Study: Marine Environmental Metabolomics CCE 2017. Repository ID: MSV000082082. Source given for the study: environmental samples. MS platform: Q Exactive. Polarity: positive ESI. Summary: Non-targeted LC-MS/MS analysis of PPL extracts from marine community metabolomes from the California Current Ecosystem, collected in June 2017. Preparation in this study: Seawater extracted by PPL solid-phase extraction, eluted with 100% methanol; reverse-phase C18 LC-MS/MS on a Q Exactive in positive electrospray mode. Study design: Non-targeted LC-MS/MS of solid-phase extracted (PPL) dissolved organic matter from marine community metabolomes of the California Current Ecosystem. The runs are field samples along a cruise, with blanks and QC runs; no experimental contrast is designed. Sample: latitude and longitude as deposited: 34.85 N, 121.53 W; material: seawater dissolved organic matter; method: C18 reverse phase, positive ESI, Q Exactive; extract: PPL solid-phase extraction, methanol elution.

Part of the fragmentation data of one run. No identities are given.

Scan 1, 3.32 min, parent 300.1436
TALL, 50-100%: 236.128
MEDIUM, 15-50%: 218.118	254.139	282.134
SHORT, 0-15%: 173.096	190.123	201.091	208.133	264.123	282.097

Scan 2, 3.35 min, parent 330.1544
TALL, 50-100%: 93.070	100.039	164.056
MEDIUM, 15-50%: 121.101	146.045
SHORT, 0-15%: 75.044	82.029	91.054	111.081	118.050

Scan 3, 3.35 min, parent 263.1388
TALL, 50-100%: 263.139
MEDIUM, 15-50%: 245.128
SHORT, 0-15%: 116.071	120.081	157.076	175.088	203.083	217.098	231.113	245.091

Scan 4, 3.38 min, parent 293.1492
TALL, 50-100%: 275.139	293.150
SHORT, 0-15%: 163.090	229.135	233.130	247.144	257.128	258.112	261.123	276.123

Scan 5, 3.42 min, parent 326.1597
TALL, 50-100%: 280.154	326.160
MEDIUM, 15-50%: 88.039
SHORT, 0-15%: 94.065	95.086	140.071	216.138	234.149	308.113	308.149

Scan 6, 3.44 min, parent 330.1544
TALL, 50-100%: 93.070	164.055
MEDIUM, 15-50%: 100.039	121.101	146.045
SHORT, 0-15%: 75.044	82.029	111.081	118.050	330.158

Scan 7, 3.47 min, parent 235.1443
TALL, 50-100%: 203.118	235.145
MEDIUM, 15-50%: 217.134
SHORT, 0-15%: 124.076	146.084	175.124	188.095	189.090	189.140	190.123

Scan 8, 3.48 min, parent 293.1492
TALL, 50-100%: 293.150
MEDIUM, 15-50%: 275.139
SHORT, 0-15%: 175.099	201.124	233.131	247.144	248.128	261.124	275.102	276.123

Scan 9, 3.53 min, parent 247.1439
TALL, 50-100%: 247.144
MEDIUM, 15-50%: 229.134
SHORT, 0-15%: 105.071	173.095	186.115	201.089	201.139	203.155	214.110	229.097

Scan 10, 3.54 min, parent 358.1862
TALL, 50-100%: 280.154	340.176
MEDIUM, 15-50%: 202.123	262.144	358.191
SHORT, 0-15%: 88.039	206.118	228.123	248.128	322.165

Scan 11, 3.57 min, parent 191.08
TALL, 50-100%: 147.055	191.082
MEDIUM, 15-50%: 173.071	173.090
SHORT, 0-15%: 131.086	145.065	145.102	146.079	163.112	167.977

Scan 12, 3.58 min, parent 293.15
TALL, 50-100%: 293.150
MEDIUM, 15-50%: 275.138
SHORT, 0-15%: 152.071	159.117	247.147	248.129	261.087	261.124	275.101	276.123

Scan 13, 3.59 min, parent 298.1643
TALL, 50-100%: 93.070	148.061
MEDIUM, 15-50%: 81.070	84.045	102.055	130.050	298.165
SHORT, 0-15%: 91.054	95.049	123.117

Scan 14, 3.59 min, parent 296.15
TALL, 50-100%: 178.086	224.092
MEDIUM, 15-50%: 94.065	296.152
SHORT, 0-15%: 164.071	206.081	232.097	250.107	278.102	278.139

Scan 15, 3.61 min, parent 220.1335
TALL, 50-100%: 160.112	220.134
SHORT, 0-15%: 88.039	91.054	117.070	128.071	143.085	188.107	192.102	202.123

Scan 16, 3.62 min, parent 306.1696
TALL, 50-100%: 306.170
MEDIUM, 15-50%: 274.144	288.159
SHORT, 0-15%: 96.081	205.086	228.139	256.133	260.164	274.034	288.125

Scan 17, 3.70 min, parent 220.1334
TALL, 50-100%: 160.112	220.134
SHORT, 0-15%: 117.070	128.071	143.085	159.092	178.049	188.107	202.088	202.123

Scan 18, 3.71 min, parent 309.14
TALL, 50-100%: 150.078
SHORT, 0-15%: 189.091	203.106	245.118	263.140	264.123	277.118	291.132	292.118	309.143

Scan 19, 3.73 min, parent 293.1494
TALL, 50-100%: 293.150
MEDIUM, 15-50%: 248.128	261.123	275.138	276.122
SHORT, 0-15%: 163.087	202.123	204.139	206.104	247.143

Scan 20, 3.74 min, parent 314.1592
TALL, 50-100%: 93.070	121.101	148.061
MEDIUM, 15-50%: 84.045	102.055	130.050	296.113
SHORT, 0-15%: 75.044	111.081	250.108

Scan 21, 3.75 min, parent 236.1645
TALL, 50-100%: 236.165
MEDIUM, 15-50%: 218.154
SHORT, 0-15%: 96.081	105.070	114.091	152.107	177.103	190.122	218.083	218.120

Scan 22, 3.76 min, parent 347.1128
TALL, 50-100%: 315.134
SHORT, 0-15%: 227.106	241.097	242.105	283.109	283.135	287.136	301.144	329.109	329.146

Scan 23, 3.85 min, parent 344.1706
TALL, 50-100%: 93.070	100.039	178.071
MEDIUM, 15-50%: 121.101	132.066	146.045
SHORT, 0-15%: 75.044	91.054	111.081	344.174

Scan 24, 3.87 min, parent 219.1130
TALL, 50-100%: 159.092	160.076
MEDIUM, 15-50%: 177.102	201.103	219.114
SHORT, 0-15%: 130.066	132.044	132.081	201.140	202.086

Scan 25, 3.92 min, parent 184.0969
TALL, 50-100%: 124.076	184.097
MEDIUM, 15-50%: 110.060	138.091	166.086
SHORT, 0-15%: 86.097	96.081	122.096	152.071	166.123

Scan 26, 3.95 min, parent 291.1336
TALL, 50-100%: 291.133
MEDIUM, 15-50%: 245.130	273.124	274.107
SHORT, 0-15%: 124.076	157.101	200.107	228.102	246.112	259.110

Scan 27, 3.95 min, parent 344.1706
TALL, 50-100%: 93.070	100.039	178.071
MEDIUM, 15-50%: 121.101	132.066	146.045	291.122	309.102	309.132	312.087

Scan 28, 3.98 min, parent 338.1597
TALL, 50-100%: 88.039
MEDIUM, 15-50%: 173.096	338.161
SHORT, 0-15%: 93.070	95.086	111.081	200.107	201.091	293.149	320.152

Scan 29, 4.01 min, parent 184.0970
TALL, 50-100%: 124.076	184.097
MEDIUM, 15-50%: 138.091	166.086
SHORT, 0-15%: 95.086	96.081	110.060	122.097	166.032	166.123

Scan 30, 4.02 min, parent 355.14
TALL, 50-100%: 189.092	203.107	245.117	273.112	291.123	309.134	319.118	337.130	355.139
MEDIUM, 15-50%: 231.101

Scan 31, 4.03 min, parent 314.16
TALL, 50-100%: 250.144
MEDIUM, 15-50%: 173.096	190.123	201.091	218.118	236.128	268.154	296.149	314.158
SHORT, 0-15%: 145.101

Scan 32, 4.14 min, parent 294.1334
TALL, 50-100%: 88.039	294.134
MEDIUM, 15-50%: 109.065	207.102	276.123
SHORT, 0-15%: 147.080	189.091	212.092	248.128	276.159

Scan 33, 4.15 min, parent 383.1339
TALL, 50-100%: 245.117	273.112	291.123	301.107	301.143	319.118	337.127	347.113	347.150	365.121

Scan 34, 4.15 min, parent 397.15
TALL, 50-100%: 287.128	315.122	333.134	361.129	379.142	397.147
MEDIUM, 15-50%: 245.117	273.112	301.107	351.146

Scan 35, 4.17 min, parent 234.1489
TALL, 50-100%: 160.112	234.149
SHORT, 0-15%: 91.054	117.070	143.086	174.128	202.123	216.102	216.139

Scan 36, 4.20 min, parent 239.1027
TALL, 50-100%: 239.103
MEDIUM, 15-50%: 161.071
SHORT, 0-15%: 179.083	180.089	189.066	193.100	207.077	207.113	221.093	221.118

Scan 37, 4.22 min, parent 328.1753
TALL, 50-100%: 93.070	162.076
MEDIUM, 15-50%: 84.045	116.071	121.101	130.050
SHORT, 0-15%: 75.044	111.080	145.050	328.175

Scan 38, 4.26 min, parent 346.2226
TALL, 50-100%: 102.055	346.224
MEDIUM, 15-50%: 120.066	328.214
SHORT, 0-15%: 93.070	105.070	107.086	145.101	147.117	311.112

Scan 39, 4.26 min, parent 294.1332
TALL, 50-100%: 88.039	294.134
MEDIUM, 15-50%: 109.065	207.102	248.128	276.124
SHORT, 0-15%: 147.081	163.087	212.092	276.160

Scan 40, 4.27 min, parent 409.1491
TALL, 50-100%: 345.135	373.127	391.141	409.150
MEDIUM, 15-50%: 253.124	281.117	285.112	299.128	327.123	363.147

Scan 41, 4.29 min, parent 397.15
TALL, 50-100%: 287.128	315.122	333.134	351.145	361.129	379.138
MEDIUM, 15-50%: 245.117	273.112	319.119	343.119

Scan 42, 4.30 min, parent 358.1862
TALL, 50-100%: 340.176
MEDIUM, 15-50%: 202.123	214.107	234.149	248.128	262.144	280.154	294.170	308.149
SHORT, 0-15%: 230.118

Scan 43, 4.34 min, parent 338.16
TALL, 50-100%: 88.039
MEDIUM, 15-50%: 173.096	338.160
SHORT, 0-15%: 95.086	200.107	201.091	233.117	278.139	320.115	320.151

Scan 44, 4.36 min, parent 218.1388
TALL, 50-100%: 155.107
MEDIUM, 15-50%: 97.065
SHORT, 0-15%: 95.086	113.096	115.075	137.096	143.070	183.101	201.112

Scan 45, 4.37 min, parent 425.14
TALL, 50-100%: 343.118	361.129	389.118	407.127	425.137
MEDIUM, 15-50%: 241.124	269.117	315.123	379.137	407.185

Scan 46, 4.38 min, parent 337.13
TALL, 50-100%: 319.120	337.131
MEDIUM, 15-50%: 231.100	245.115	273.114	273.148	291.124	301.108	301.144	319.159

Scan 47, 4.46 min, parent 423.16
TALL, 50-100%: 313.144	341.140	345.136	359.116	359.154	387.144	391.151	405.118	405.160
MEDIUM, 15-50%: 285.112

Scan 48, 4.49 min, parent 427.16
TALL, 50-100%: 257.117	299.127	345.134	363.145	373.127	391.138	409.151
MEDIUM, 15-50%: 189.091	327.123	331.118

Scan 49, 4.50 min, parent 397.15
TALL, 50-100%: 227.107	245.117	287.128	315.122	333.134	351.145	361.129	379.138	397.146
MEDIUM, 15-50%: 273.112

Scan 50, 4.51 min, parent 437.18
TALL, 50-100%: 299.128	327.123	355.117	355.155	373.127	391.136	401.115	401.169	419.134	419.184

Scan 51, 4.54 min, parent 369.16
TALL, 50-100%: 217.123	231.102	241.123	245.118	259.132	287.128	305.138	315.122	333.133	351.146

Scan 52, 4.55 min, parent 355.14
TALL, 50-100%: 203.107	245.117	273.112	291.123	309.134	319.118	337.130	355.137
MEDIUM, 15-50%: 231.102	249.110

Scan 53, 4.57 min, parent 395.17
TALL, 50-100%: 331.119	331.155	359.151	377.124	377.163	395.174
MEDIUM, 15-50%: 285.112	313.107	313.143	349.127

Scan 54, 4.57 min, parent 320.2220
TALL, 50-100%: 320.222
MEDIUM, 15-50%: 142.123	162.091	278.211
SHORT, 0-15%: 93.070	105.034	110.097	242.190	260.201	302.210

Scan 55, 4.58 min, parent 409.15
TALL, 50-100%: 409.150
MEDIUM, 15-50%: 257.117	285.112	299.128	317.139	327.123	345.135	363.144	373.127	391.139

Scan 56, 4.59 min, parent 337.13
TALL, 50-100%: 319.158	337.130
MEDIUM, 15-50%: 245.114	255.139	273.115	273.149	291.124	301.108	301.144	319.120

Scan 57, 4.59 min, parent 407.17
TALL, 50-100%: 407.175
MEDIUM, 15-50%: 297.112	325.144	343.119	343.155	361.128	361.168	371.150	389.116	389.168

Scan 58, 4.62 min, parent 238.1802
TALL, 50-100%: 238.180
MEDIUM, 15-50%: 119.086	161.133
SHORT, 0-15%: 93.070	105.070	107.086	121.101	133.101	175.148	221.154

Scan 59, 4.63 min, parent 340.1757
TALL, 50-100%: 88.039	280.154	340.176
MEDIUM, 15-50%: 95.086	138.091	202.123	248.128	262.144
SHORT, 0-15%: 161.096	203.107

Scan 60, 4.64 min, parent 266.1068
TALL, 50-100%: 182.050	266.107
MEDIUM, 15-50%: 248.096
SHORT, 0-15%: 134.046	165.023	194.049	205.054	231.070

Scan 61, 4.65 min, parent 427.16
TALL, 50-100%: 299.128	317.138	327.123	331.119	345.134	349.130	363.145	373.125	391.135	409.149

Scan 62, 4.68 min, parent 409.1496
TALL, 50-100%: 391.137	409.150
MEDIUM, 15-50%: 257.117	299.128	317.139	327.123	327.160	345.135	363.145	373.127

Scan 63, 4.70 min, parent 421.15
TALL, 50-100%: 421.150
MEDIUM, 15-50%: 311.127	339.157	357.133	357.173	375.144	385.123	385.174	403.136	403.181

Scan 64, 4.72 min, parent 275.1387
TALL, 50-100%: 257.129
MEDIUM, 15-50%: 228.089	229.098	242.105	275.139
SHORT, 0-15%: 200.094	212.107	229.134	239.118	240.102

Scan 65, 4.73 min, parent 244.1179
TALL, 50-100%: 184.097	212.092
SHORT, 0-15%: 81.070	124.076	141.091	152.071	156.102	244.117

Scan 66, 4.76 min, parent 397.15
TALL, 50-100%: 273.112	287.128	315.122	333.134	351.144	361.129	379.138
MEDIUM, 15-50%: 189.091	245.117	319.119

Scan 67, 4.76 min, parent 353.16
TALL, 50-100%: 215.107	229.122	271.133	289.108	289.143	317.139	335.112	335.150	353.161
MEDIUM, 15-50%: 307.118

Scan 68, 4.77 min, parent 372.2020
TALL, 50-100%: 294.170	354.192
MEDIUM, 15-50%: 202.123	228.124	262.144	337.128
SHORT, 0-15%: 234.149	291.123	322.165	355.137

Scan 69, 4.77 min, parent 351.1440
TALL, 50-100%: 287.128	333.135	351.145
MEDIUM, 15-50%: 199.112	241.122	245.117	259.133	269.117	305.139	315.122

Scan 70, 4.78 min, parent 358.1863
TALL, 50-100%: 93.070	160.061	192.087
MEDIUM, 15-50%: 100.039	121.101	132.066
SHORT, 0-15%: 75.044	111.080	142.050	174.076

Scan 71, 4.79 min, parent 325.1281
TALL, 50-100%: 215.107	219.102	261.112	279.123	289.143	307.118	307.157	325.127
MEDIUM, 15-50%: 233.116	289.107

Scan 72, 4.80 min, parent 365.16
TALL, 50-100%: 301.143	347.152	348.182	365.160
MEDIUM, 15-50%: 174.076	304.190	319.155	329.139	329.178	347.114

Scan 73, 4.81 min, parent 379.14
TALL, 50-100%: 379.138
MEDIUM, 15-50%: 269.117	287.128	297.148	315.122	315.159	333.134	343.155	361.130	361.167

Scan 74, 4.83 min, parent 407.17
TALL, 50-100%: 407.175
MEDIUM, 15-50%: 283.133	297.148	325.144	329.141	343.155	361.168	371.151	389.122	389.164

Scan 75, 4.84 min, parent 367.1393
TALL, 50-100%: 303.123	321.134	349.129	367.140
MEDIUM, 15-50%: 229.122	257.117	275.128	303.159	331.155	349.168

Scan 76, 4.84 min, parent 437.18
TALL, 50-100%: 253.122	313.144	327.127	327.156	355.156	373.124	373.171	401.164	419.134	419.180

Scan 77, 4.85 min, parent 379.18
TALL, 50-100%: 361.130	379.182
MEDIUM, 15-50%: 287.128	315.124	315.160	333.134	343.118	343.155	347.161	361.169

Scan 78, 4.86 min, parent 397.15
TALL, 50-100%: 273.112	287.128	315.123	333.134	351.144	361.129	379.135
MEDIUM, 15-50%: 245.117	305.139	319.119

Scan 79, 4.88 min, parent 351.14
TALL, 50-100%: 287.128	333.134	351.145
MEDIUM, 15-50%: 241.123	245.117	259.132	269.118	305.139	315.123	333.171

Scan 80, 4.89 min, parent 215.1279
TALL, 50-100%: 155.107
MEDIUM, 15-50%: 113.096
SHORT, 0-15%: 83.086	95.086	97.065	111.081	137.096	139.075	157.086	161.096

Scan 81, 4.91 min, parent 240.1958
TALL, 50-100%: 240.196
MEDIUM, 15-50%: 104.071	172.133
SHORT, 0-15%: 86.060	87.044	109.101	112.112	116.071	170.118	222.077

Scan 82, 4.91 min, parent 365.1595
TALL, 50-100%: 301.143	347.151	365.163
MEDIUM, 15-50%: 241.122	255.138	273.114	283.133	287.129	319.155	329.139

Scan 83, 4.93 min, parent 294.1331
TALL, 50-100%: 276.123	294.133
MEDIUM, 15-50%: 150.092	258.112
SHORT, 0-15%: 138.091	139.039	202.122	230.117	234.112	248.128

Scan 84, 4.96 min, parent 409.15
TALL, 50-100%: 409.149
MEDIUM, 15-50%: 207.976	299.128	317.139	327.123	345.134	363.145	373.125	391.134	391.187

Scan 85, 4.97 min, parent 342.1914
TALL, 50-100%: 93.070	144.066	176.092
MEDIUM, 15-50%: 84.045	116.071	121.101	342.192
SHORT, 0-15%: 75.044	158.081	159.066

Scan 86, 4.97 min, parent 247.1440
TALL, 50-100%: 202.123	247.144
MEDIUM, 15-50%: 230.118
SHORT, 0-15%: 174.092	174.128	176.107	200.094	212.107	218.105	229.136

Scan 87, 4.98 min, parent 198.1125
TALL, 50-100%: 124.076
MEDIUM, 15-50%: 138.091	198.112
SHORT, 0-15%: 96.081	110.060	121.065	149.060	166.086	170.118	180.100

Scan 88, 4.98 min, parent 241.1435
TALL, 50-100%: 181.122	223.133	241.144
MEDIUM, 15-50%: 97.028	107.086	111.081	125.096	163.112	165.091	181.086

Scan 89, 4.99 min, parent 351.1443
TALL, 50-100%: 287.128	333.134	351.145
MEDIUM, 15-50%: 241.122	245.117	259.132	287.164	305.138	315.122	315.159

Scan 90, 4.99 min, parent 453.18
TALL, 50-100%: 453.176
MEDIUM, 15-50%: 109.065	283.133	311.128	343.155	371.150	389.161	399.140	417.156	435.168

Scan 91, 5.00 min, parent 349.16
TALL, 50-100%: 122.060	257.118	285.113	285.149	303.123	303.159	313.113	317.113	331.122	331.156

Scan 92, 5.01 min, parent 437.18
TALL, 50-100%: 266.136	313.143	327.159	355.156	373.166	383.150	401.163	419.177
MEDIUM, 15-50%: 331.155	359.152

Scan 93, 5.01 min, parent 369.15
TALL, 50-100%: 203.107	245.117	259.133	287.128	305.138	333.134	351.144	369.148
MEDIUM, 15-50%: 217.123	323.149

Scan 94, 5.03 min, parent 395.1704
TALL, 50-100%: 313.143	331.155	359.150	377.162	395.172
MEDIUM, 15-50%: 271.133	285.149	331.118	349.127	377.123

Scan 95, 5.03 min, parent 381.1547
TALL, 50-100%: 317.139	363.146	381.156
MEDIUM, 15-50%: 229.122	257.118	271.133	299.128	303.124	335.150	345.134

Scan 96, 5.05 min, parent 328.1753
TALL, 50-100%: 250.144
MEDIUM, 15-50%: 173.096	190.123	201.091	218.118	236.128	268.154	282.170	296.149	328.179

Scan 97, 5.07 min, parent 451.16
TALL, 50-100%: 451.154
MEDIUM, 15-50%: 341.139	369.174	387.137	387.188	415.137	415.188	433.140	433.194	447.347

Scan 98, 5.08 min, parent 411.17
TALL, 50-100%: 269.117	287.128	301.143	315.123	329.138	347.150	375.143	393.157	411.166
MEDIUM, 15-50%: 365.162

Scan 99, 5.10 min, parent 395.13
TALL, 50-100%: 313.143	331.154	359.150	377.161	395.132
MEDIUM, 15-50%: 271.133	285.149	331.118	349.166	377.123

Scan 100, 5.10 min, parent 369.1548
TALL, 50-100%: 245.118	259.133	287.128	305.138	333.134	351.145	369.155
MEDIUM, 15-50%: 217.123	273.112	291.123
